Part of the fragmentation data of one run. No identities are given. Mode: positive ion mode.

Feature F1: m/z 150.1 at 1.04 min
135.1   100, 134.1   71, 115.1   36, 136.1   35, 150.1   25
120.1   20, 143.0   20, 121.1   19, 91.1   18, 132.1   16
89.0   15, 105.1   15, 130.0   15, 96.1   15, 135.0   15
117.1   13, 134.9   13, 116.9   12, 118.1   11, 148.1   11
135.8   9, 90.6   7

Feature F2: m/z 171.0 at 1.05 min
116.9   100, 134.9   81, 143.0   55, 134.0   53, 153.0   40
164.0   33, 98.0   32, 171.0   24, 143.5   24, 116.0   23
125.0   22, 89.0   19, 145.5   19, 155.0   18, 153.0   17
104.9   16, 157.0   16, 171.0   15, 141.0   13, 170.9   13
117.1   11, 135.0   11

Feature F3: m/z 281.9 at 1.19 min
263.9   100, 244.9   38, 260.9   29, 260.9   21, 262.9   21
281.9   21, 269.9   21, 245.9   20, 227.9   20, 258.0   18
270.9   18, 150.0   18, 243.0   18, 167.0   17, 230.9   17
238.9   17, 258.2   17, 239.4   16, 212.9   16, 253.9   16
270.9   16, 209.9   15

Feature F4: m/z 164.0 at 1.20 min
134.0   100, 143.0   78, 127.9   35, 125.0   33, 117.5   30
164.0   28, 107.0   28, 144.0   26, 116.0   21, 98.0   21
134.0   21, 126.0   20, 90.0   20, 125.5   18, 89.0   18
142.0   17, 120.9   16, 146.4   16, 139.0   16, 116.5   15
135.0   15, 135.0   15

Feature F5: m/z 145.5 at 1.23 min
143.0   100, 134.0   75, 116.0   72, 125.0   57, 107.0   55
98.0   38, 134.9   37, 144.0   36, 134.5   32, 116.9   29
143.5   24, 125.5   21, 135.0   21, 106.0   20, 118.9   20
89.5   20, 143.5   19, 98.5   19, 118.0   19, 126.0   17
129.0   17, 118.1   17

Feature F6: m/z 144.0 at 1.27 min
134.0   100, 116.0   62, 134.9   54, 125.0   34, 107.0   26
89.0   23, 139.3   23, 129.0   22, 100.0   20, 136.5   20
134.5   18, 88.5   18, 121.9   18, 142.1   18, 91.0   16
97.0   16, 135.0   16, 116.5   15, 116.9   14, 98.0   13
117.0   12, 135.6   10

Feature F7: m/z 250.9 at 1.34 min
234.9   100, 216.9   78, 198.9   48, 134.9   29, 214.9   27
230.9   27, 196.9   24, 174.0   23, 181.9   23, 228.0   23
130.0   22, 199.9   22, 235.9   22, 236.9   22, 244.9   22
212.9   21, 213.4   21, 242.4   21, 158.9   21, 166.0   21
195.9   21, 204.9   21

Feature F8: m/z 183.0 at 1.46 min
134.0   100, 125.0   73, 134.9   36, 116.9   34, 131.0   25
116.0   25, 143.0   23, 100.9   22, 90.0   22, 155.0   22
183.1   22, 105.0   21, 129.0   21, 173.0   21, 112.0   20
95.1   20, 157.0   20, 89.0   20, 98.0   20, 180.9   19
117.0   18, 156.0   18

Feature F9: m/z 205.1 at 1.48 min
118.1   100, 143.1   32, 115.1   28, 146.1   28, 130.1   26
132.1   20, 144.1   18, 142.1   17, 117.1   17, 91.1   15
159.1   13, 156.0   13, 170.1   12, 133.1   11, 116.9   11
119.1   11, 105.1   11, 127.1   9, 160.4   8, 200.9   7
116.0   7, 135.0   7

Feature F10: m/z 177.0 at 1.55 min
122.9   100, 177.0   95, 141.0   69, 159.0   69, 157.0   46
175.0   38, 139.0   36, 121.0   20, 158.0   15, 123.9   12
168.9   11, 143.0   10, 169.0   10, 115.9   10, 124.9   10
160.0   9, 155.0   9, 133.9   9, 102.0   9, 132.0   8
153.0   8, 133.1   8

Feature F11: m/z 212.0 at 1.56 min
134.0   100, 107.0   59, 143.0   46, 125.0   43, 89.0   39
116.0   36, 186.9   31, 98.0   31, 168.9   19, 126.0   19
173.5   18, 159.9   18, 173.0   18, 141.9   17, 171.0   17
97.0   17, 200.9   16, 90.0   16, 107.5   16, 136.0   16
193.9   15, 135.9   15

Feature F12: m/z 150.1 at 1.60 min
135.1   100, 134.1   35, 116.9   12, 136.1   10, 104.1   10
137.4   9, 118.9   8, 150.1   8, 120.1   8, 105.0   7
134.9   7, 71.8   5, 107.0   4

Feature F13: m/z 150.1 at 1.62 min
135.1   100, 134.1   37, 136.1   16, 136.9   12, 120.1   11
91.1   11, 107.1   10, 150.1   9, 120.9   9, 89.9   9
104.1   8, 139.0   8, 119.1   8, 136.5   7, 138.0   6
116.9   6, 121.1   5, 104.2   5

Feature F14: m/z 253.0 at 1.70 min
216.9   100, 234.9   72, 236.9   66, 198.9   55, 253.0   44
230.9   32, 183.9   26, 218.9   25, 176.9   25, 248.9   20
222.0   19, 168.4   19, 200.9   18, 145.1   18, 158.9   18
239.9   18, 236.0   17, 187.9   17, 199.9   17, 144.9   16
164.9   16, 233.0   16

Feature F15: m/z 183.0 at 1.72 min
143.0   100, 134.9   48, 134.0   46, 153.0   44, 125.0   36
164.0   31, 116.9   25, 139.0   21, 143.5   20, 116.9   20
171.0   19, 155.0   19, 117.0   19, 125.5   19, 173.0   18
173.0   18, 105.9   17, 154.9   17, 98.5   17, 135.1   17
101.9   16, 116.0   16

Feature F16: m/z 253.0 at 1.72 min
234.9   100, 237.0   37, 218.9   23, 158.9   21, 134.9   18
233.8   18, 182.9   17, 198.9   16, 200.9   16, 181.9   15
248.9   14, 135.1   14, 234.0   14, 253.0   14, 148.1   14
150.9   13, 168.9   13, 231.0   13, 185.9   12, 236.0   12
183.4   12, 230.4   12

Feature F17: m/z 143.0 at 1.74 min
134.0   100, 143.0   55, 116.0   48, 107.0   45, 134.9   37
116.9   32, 126.0   21, 125.0   19, 98.0   19, 98.0   17
128.0   16, 134.5   14, 117.1   14, 138.9   13, 109.0   12
133.0   11, 143.1   11, 102.0   8, 115.1   5, 135.2   5

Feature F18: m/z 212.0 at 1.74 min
134.0   100, 143.0   81, 125.0   79, 135.0   37, 173.0   33
127.0   31, 89.0   27, 116.0   25, 168.9   25, 137.9   22
181.4   19, 108.0   19, 98.0   19, 156.0   19, 134.9   18
172.4   16, 205.0   16, 153.0   16, 165.0   16, 193.9   16
107.0   16, 133.0   16

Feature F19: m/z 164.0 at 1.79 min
134.0   100, 116.0   81, 125.0   76, 143.0   53, 107.0   42
98.0   33, 134.5   32, 134.9   31, 116.9   30, 89.0   27
157.0   26, 159.0   23, 135.0   22, 143.5   20, 125.5   19
127.9   19, 152.0   19, 107.5   18, 146.0   18, 89.5   17
108.0   17, 144.0   17

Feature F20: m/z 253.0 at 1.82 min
253.0   100, 234.9   40, 200.9   35, 236.9   34, 198.9   30
218.9   29, 168.9   26, 216.9   24, 164.9   20, 194.9   20
211.0   20, 175.0   18, 248.4   18, 217.9   18, 237.9   18
194.9   17, 206.9   17, 220.9   16, 176.9   16, 215.0   16
173.0   15, 186.9   15

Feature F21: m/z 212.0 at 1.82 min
134.0   100, 143.0   75, 116.0   59, 125.0   37, 155.0   25
98.0   23, 134.5   18, 116.9   18, 153.0   17, 136.0   14
135.0   13, 155.5   13, 108.0   12, 199.9   12, 146.0   12
183.9   12, 136.9   11, 156.0   11, 201.4   11, 140.0   11
173.0   11, 153.0   11

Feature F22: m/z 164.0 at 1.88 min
134.0   100, 143.0   86, 116.0   71, 125.0   62, 107.0   51
134.9   41, 89.0   40, 134.5   39, 164.0   37, 143.5   34
98.0   31, 139.0   26, 117.0   26, 146.0   22, 120.0   21
126.0   21, 128.0   21, 107.5   20, 156.0   19, 138.0   19
89.5   18, 127.9   18

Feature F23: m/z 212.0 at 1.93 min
134.0   100, 143.0   69, 125.0   49, 89.0   31, 178.9   29
108.0   27, 134.9   26, 107.0   25, 186.9   24, 175.0   24
98.0   24, 146.0   20, 117.1   19, 154.5   18, 123.4   17
152.0   16, 174.0   16, 117.0   15, 116.0   15, 155.5   15
173.9   15, 126.5   15

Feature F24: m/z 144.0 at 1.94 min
134.0   100, 98.0   44, 125.0   25, 134.9   25, 107.0   24
116.0   23, 89.0   21, 90.0   20, 116.5   20, 117.1   20
123.0   19, 116.9   18, 134.5   18, 133.9   16, 110.0   16
98.0   14, 115.1   14, 136.9   13, 120.9   10, 135.4   5

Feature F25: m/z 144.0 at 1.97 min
134.0   100, 116.9   36, 116.0   28, 120.9   25, 107.0   20
125.0   20, 89.0   19, 112.0   17, 134.5   16, 108.0   15
135.0   15, 132.0   14, 144.0   14, 121.9   14, 138.9   13
134.1   12, 126.2   4

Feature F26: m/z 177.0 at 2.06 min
159.0   100, 177.0   90, 122.9   87, 141.0   63, 139.0   62
121.0   54, 157.0   45, 175.0   42, 169.0   36, 140.0   34
151.0   27, 101.9   21, 171.0   16, 143.0   14, 108.0   14
131.0   14, 153.0   14, 137.0   13, 89.9   13, 160.9   12
173.0   12, 123.9   12

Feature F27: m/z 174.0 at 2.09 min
134.0   100, 143.0   83, 125.0   83, 139.0   75, 116.0   73
157.0   67, 136.9   33, 134.9   33, 107.0   30, 158.0   28
171.0   26, 155.0   24, 135.0   23, 164.0   23, 163.0   21
143.5   21, 146.0   21, 121.0   21, 114.0   20, 139.9   20
136.0   19, 138.5   19

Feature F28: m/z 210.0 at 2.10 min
143.0   100, 134.0   77, 175.0   31, 186.9   28, 171.0   23
173.5   23, 199.9   23, 143.5   22, 116.0   22, 125.0   22
173.0   22, 146.2   20, 98.1   20, 136.1   20, 136.9   19
89.0   18, 98.0   18, 107.0   17, 134.9   17, 191.9   17
134.6   17, 128.9   16

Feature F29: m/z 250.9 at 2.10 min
234.9   100, 216.9   36, 198.9   27, 158.9   26, 181.9   24
189.4   24, 194.9   23, 183.0   23, 215.9   23, 162.0   22
227.9   22, 242.9   22, 210.4   22, 232.9   20, 173.9   20
186.9   20, 214.9   20, 211.0   19, 240.9   19, 196.9   19
203.9   19, 211.9   19

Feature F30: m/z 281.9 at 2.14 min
263.9   100, 216.9   47, 245.9   41, 227.9   40, 198.9   31
262.9   31, 225.9   29, 237.9   28, 199.0   23, 209.9   22
234.9   22, 242.9   22, 192.4   22, 228.9   21, 235.9   21
239.9   21, 164.9   20, 189.9   19, 251.9   19, 190.9   19
281.9   19, 184.9   18

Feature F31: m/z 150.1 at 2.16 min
135.1   100, 134.1   75, 136.1   45, 116.9   25, 150.1   20
118.1   19, 121.1   17, 134.9   17, 111.0   16, 91.1   16
119.1   15, 107.1   14, 120.1   13, 135.8   11, 119.9   10
116.0   10, 134.7   6, 120.5   5

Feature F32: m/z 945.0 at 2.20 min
945.0   100, 773.1   38, 655.2   35, 943.1   28, 911.6   27
944.7   15, 517.1   13, 928.0   11

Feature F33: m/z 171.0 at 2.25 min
134.9   100, 116.9   87, 134.0   82, 153.0   75, 171.0   38
132.0   33, 107.0   21, 136.9   19, 137.9   19, 143.0   19
134.0   19, 98.0   18, 113.0   18, 116.5   18, 155.0   16
125.4   15, 138.9   14, 164.0   14, 155.0   14, 111.0   11
157.0   10, 123.0   10

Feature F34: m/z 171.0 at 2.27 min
134.9   100, 116.9   40, 134.0   29, 153.0   22, 171.0   20
135.0   16, 147.0   12, 154.0   12, 98.0   11, 89.0   11
107.5   10, 107.0   10, 134.5   10, 143.0   9, 109.0   9
125.0   9, 125.0   9, 137.0   8, 136.9   8, 101.0   8
116.0   7, 116.5   7

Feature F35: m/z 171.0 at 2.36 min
116.9   100, 134.9   61, 153.0   55, 107.0   31, 143.0   26
134.0   24, 89.0   17, 116.0   17, 122.0   17, 117.0   16
117.9   15, 98.0   15, 137.4   15, 103.0   15, 125.0   14
153.9   12, 118.9   12, 164.0   12, 113.0   10, 135.9   10
155.5   10, 171.0   9

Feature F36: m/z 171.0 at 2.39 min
116.9   100, 134.9   61, 153.0   46, 125.0   31, 116.0   20
117.9   18, 155.0   15, 152.0   13, 135.9   12, 113.9   11
129.0   11, 151.0   11, 108.0   11, 107.0   11, 98.0   11
89.0   10, 155.5   10, 171.0   10, 98.0   10, 111.0   9
116.5   9, 134.0   8

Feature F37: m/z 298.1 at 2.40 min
136.1   100, 137.1   33, 260.9   31, 248.9   28, 183.1   27
270.9   26, 69.6   24, 176.9   22, 200.9   21, 193.4   21
261.9   20, 269.9   20, 245.1   19, 288.9   19, 254.9   19
239.9   19, 119.0   18, 258.2   17, 230.9   17, 222.4   16
234.9   16, 263.9   16

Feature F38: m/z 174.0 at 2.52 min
157.0   100, 125.0   74, 139.0   60, 143.0   31, 134.0   27
116.0   25, 98.0   24, 126.0   23, 158.0   20, 134.9   20
146.0   16, 129.0   16, 132.0   15, 107.0   15, 164.0   14
99.0   14, 134.5   13, 174.0   13, 138.9   12, 171.0   12
155.0   12, 165.1   12

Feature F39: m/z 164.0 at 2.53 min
134.0   100, 107.0   79, 116.0   42, 125.0   39, 98.0   32
143.0   27, 134.5   26, 134.9   25, 127.9   25, 135.0   25
89.0   23, 144.0   22, 129.0   21, 117.0   20, 164.0   20
135.5   20, 157.0   20, 123.0   18, 145.1   16, 155.0   16
154.5   16, 135.1   16

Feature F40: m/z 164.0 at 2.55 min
134.0   100, 125.0   74, 143.0   54, 116.0   45, 98.0   32
134.9   30, 135.1   21, 147.0   18, 112.5   18, 129.0   16
135.0   16, 89.0   16, 145.0   15, 122.9   15, 130.0   15
136.9   15, 138.6   14, 159.0   14, 126.0   14, 133.4   14
143.5   13, 147.1   13

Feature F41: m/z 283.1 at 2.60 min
136.1   100, 263.9   35, 262.9   22, 280.9   12, 246.9   12
137.1   12, 245.9   11, 227.9   10, 181.6   10, 184.9   10
269.9   10, 239.9   9, 237.9   9, 260.9   9, 228.9   9
233.9   9, 110.8   8, 205.1   8, 232.9   8, 139.9   8
217.0   7, 243.1   7

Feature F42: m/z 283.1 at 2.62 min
136.1   100, 227.9   22, 254.9   19, 263.9   18, 245.9   13
280.9   13, 270.9   13, 226.9   11, 107.1   10, 212.0   10
197.2   9, 269.0   9, 237.9   9, 250.9   9, 277.4   8
275.7   8, 261.0   8, 277.9   8, 179.9   8, 223.4   8
171.0   8, 137.1   8

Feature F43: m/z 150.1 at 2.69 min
135.1   100, 134.1   49, 136.1   21, 120.1   17, 150.1   16
119.1   14, 108.1   14, 105.0   11, 116.9   10, 107.1   9
135.9   9, 117.1   8, 135.4   7, 118.9   7, 142.7   7
108.9   5, 134.1   5

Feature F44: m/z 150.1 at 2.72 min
135.1   100, 134.1   58, 120.1   27, 150.1   23, 136.1   18
135.0   18, 116.1   16, 106.1   16, 107.1   14, 136.9   13
107.1   11, 134.9   11, 93.1   10, 137.1   10, 113.9   9
135.0   8, 61.6   8, 134.4   8, 138.6   7, 147.0   7
121.0   7, 133.8   7

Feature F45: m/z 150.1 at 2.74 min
134.1   100, 135.1   84, 120.1   20, 150.1   19, 120.3   17
123.1   15, 98.0   13, 136.1   13, 119.1   11, 66.5   11
108.1   11, 106.1   9, 116.9   9, 107.1   6, 135.7   4

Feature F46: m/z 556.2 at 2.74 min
136.1   100, 127.1   31, 456.8   17, 371.4   16, 429.5   15
459.0   15, 137.0   15, 415.8   15, 402.9   14, 207.1   13
452.8   13, 225.1   12, 452.4   12, 216.1   12, 247.1   12
323.1   12, 436.8   12, 479.2   12, 507.4   11, 545.4   11
378.9   10, 271.2   10

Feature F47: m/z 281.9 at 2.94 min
263.9   100, 262.9   30, 198.9   27, 227.9   26, 245.9   25
251.0   25, 230.9   23, 265.9   22, 200.9   22, 239.9   22
177.4   21, 213.4   21, 193.5   21, 260.9   21, 183.9   20
215.9   20, 228.9   20, 236.9   20, 173.1   20, 249.9   19
271.9   19, 165.0   18

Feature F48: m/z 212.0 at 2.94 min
134.0   100, 125.0   48, 134.5   34, 98.0   28, 144.0   28
143.0   25, 135.0   23, 107.0   23, 168.9   20, 171.0   20
173.0   18, 166.0   16, 164.0   15, 116.0   15, 133.8   15
143.5   15, 144.5   14, 148.0   14, 204.9   13, 107.0   13
108.0   13, 119.0   13

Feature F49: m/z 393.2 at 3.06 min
393.2   100, 149.0   17, 312.9   10, 275.5   9, 292.2   8
310.3   8, 311.8   8, 322.4   8, 314.9   8, 305.9   7
320.5   7, 350.1   7, 354.9   7, 330.9   7, 132.1   7
134.0   7, 200.1   7, 141.1   7, 316.0   7, 283.2   7
333.9   7, 196.9   7

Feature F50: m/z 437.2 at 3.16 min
437.2   100, 258.0   22, 275.4   22, 361.1   20, 212.1   20
320.9   19, 347.8   18, 240.9   18, 157.1   17, 259.4   17
281.1   17, 364.9   17, 308.9   17, 185.6   16, 373.6   16
147.0   16, 280.2   16, 224.9   15, 225.2   15, 436.9   15
369.4   14, 101.9   14

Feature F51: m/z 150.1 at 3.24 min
135.1   100, 134.1   83, 120.1   21, 150.1   18, 116.9   16
136.1   13, 133.1   9, 101.0   9, 128.3   9, 105.1   9
134.0   9, 122.1   8, 119.1   8, 130.9   8, 136.1   7
90.4   7, 132.1   7, 106.1   7, 107.1   7, 93.1   6
95.1   6, 121.2   6

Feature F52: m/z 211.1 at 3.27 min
134.0   100, 143.0   35, 125.0   30, 126.0   26, 107.0   20
150.9   19, 135.0   17, 173.0   17, 173.5   16, 134.9   16
183.0   16, 124.0   15, 168.9   15, 191.9   15, 116.0   15
114.0   14, 138.1   14, 153.0   14, 165.0   14, 128.9   13
193.0   13, 194.9   13

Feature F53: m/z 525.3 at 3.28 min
525.3   100, 341.9   14, 454.8   13, 368.5   13, 452.0   13
415.2   13, 506.8   12, 484.6   12, 428.2   12, 448.3   12
364.8   11, 395.5   11, 120.1   11, 339.5   10, 390.4   10
129.1   10, 229.1   10, 418.3   10, 183.2   10, 379.0   9
352.9   9, 370.8   9

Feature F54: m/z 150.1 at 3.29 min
135.1   100, 134.1   57, 150.1   18, 136.1   15, 120.1   15
107.1   11, 117.1   10, 80.3   9, 115.1   9, 134.1   9
134.9   9, 116.1   9, 95.1   8, 119.1   7, 121.1   7
91.1   7, 116.9   7, 140.4   6, 134.8   5, 135.1   5
137.1   5, 144.3   4

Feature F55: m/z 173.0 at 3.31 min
134.0   100, 157.0   89, 139.0   65, 116.9   61, 143.0   45
153.0   42, 116.0   27, 134.9   25, 108.0   24, 125.0   22
136.0   20, 144.0   19, 98.0   18, 107.5   17, 113.9   16
112.0   16, 128.0   16, 134.5   15, 154.5   15, 98.0   15
131.0   15, 155.0   14

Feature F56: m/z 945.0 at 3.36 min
945.0   100, 649.7   66, 758.2   59, 776.7   48, 828.4   45
816.6   41, 825.5   41, 764.4   39, 935.6   35, 765.3   29
875.6   25, 718.9   24, 873.6   23, 848.7   22, 939.8   19
940.7   17

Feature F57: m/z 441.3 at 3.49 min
185.2   100, 213.2   77, 116.1   58, 229.2   34, 186.2   17
199.2   13, 214.2   9, 117.1   7, 230.2   7, 231.2   6
417.9   5, 380.5   5, 376.9   4, 299.9   4, 361.1   4
45.6   4, 227.2   4, 341.9   4, 406.2   4, 262.9   4
317.4   4, 209.2   4

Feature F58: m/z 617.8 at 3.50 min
617.8   100, 159.1   53, 615.3   40, 507.8   36, 486.7   35
382.9   33, 614.3   32, 475.8   31, 608.8   30, 534.8   29
466.8   29, 474.3   29, 145.1   28, 609.3   28, 450.1   28
507.9   27, 534.3   26, 220.1   26, 507.2   26, 525.2   26
608.3   26, 473.2   25

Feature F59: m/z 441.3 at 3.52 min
185.2   100, 213.2   78, 116.1   32, 229.2   19, 199.2   17
186.2   15, 364.9   11, 186.2   11, 393.2   10, 336.9   10
281.2   10, 344.8   9, 404.9   9, 351.9   9, 197.1   9
366.8   9, 369.9   9, 170.1   8, 227.2   8, 184.2   8
359.3   8, 282.9   8

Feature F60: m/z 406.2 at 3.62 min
406.2   100, 388.9   28, 336.9   27, 402.9   26, 351.1   23
379.1   23, 151.0   22, 384.6   22, 339.3   22, 351.4   22
144.1   22, 406.1   22, 293.9   21, 352.9   21, 383.9   21
312.9   21, 341.8   21, 130.1   20, 358.4   20, 396.8   19
288.9   18, 353.9   17

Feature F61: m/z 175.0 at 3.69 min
141.0   100, 157.0   89, 159.0   83, 175.0   64, 134.0   48
139.0   45, 122.9   42, 120.9   28, 116.9   21, 140.0   21
167.0   20, 143.0   18, 107.5   18, 125.0   18, 143.5   17
80.5   17, 157.0   16, 122.0   16, 135.0   16, 155.0   16
169.0   14, 158.0   12

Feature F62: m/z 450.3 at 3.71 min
179.0   100, 287.1   86, 159.1   64, 245.1   43, 371.2   35
450.2   34, 181.1   32, 202.1   27, 276.7   25, 423.8   25
204.1   24, 387.5   24, 361.2   23, 430.9   23, 372.9   23
408.9   23, 144.1   22, 374.9   22, 160.1   22, 414.3   22
164.0   22, 368.4   22

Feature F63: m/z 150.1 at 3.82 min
135.1   100, 134.1   36, 136.1   21, 150.1   17, 120.1   14
107.1   8, 116.9   7, 121.1   6, 108.1   5, 134.9   5
119.1   5, 121.1   5, 125.0   5, 106.1   5, 115.1   5
122.1   5, 122.0   5, 93.1   5, 135.1   4, 102.0   4
55.7   4, 136.5   3

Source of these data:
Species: Acropora yongei
Mass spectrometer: maXis
Method: C18 UPLC, positive ESI, maXis Q-TOF
Material: coral tissue extract
Extract: 70% methanol
Project: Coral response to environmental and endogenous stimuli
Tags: coral, bleaching, growth, ontogeny
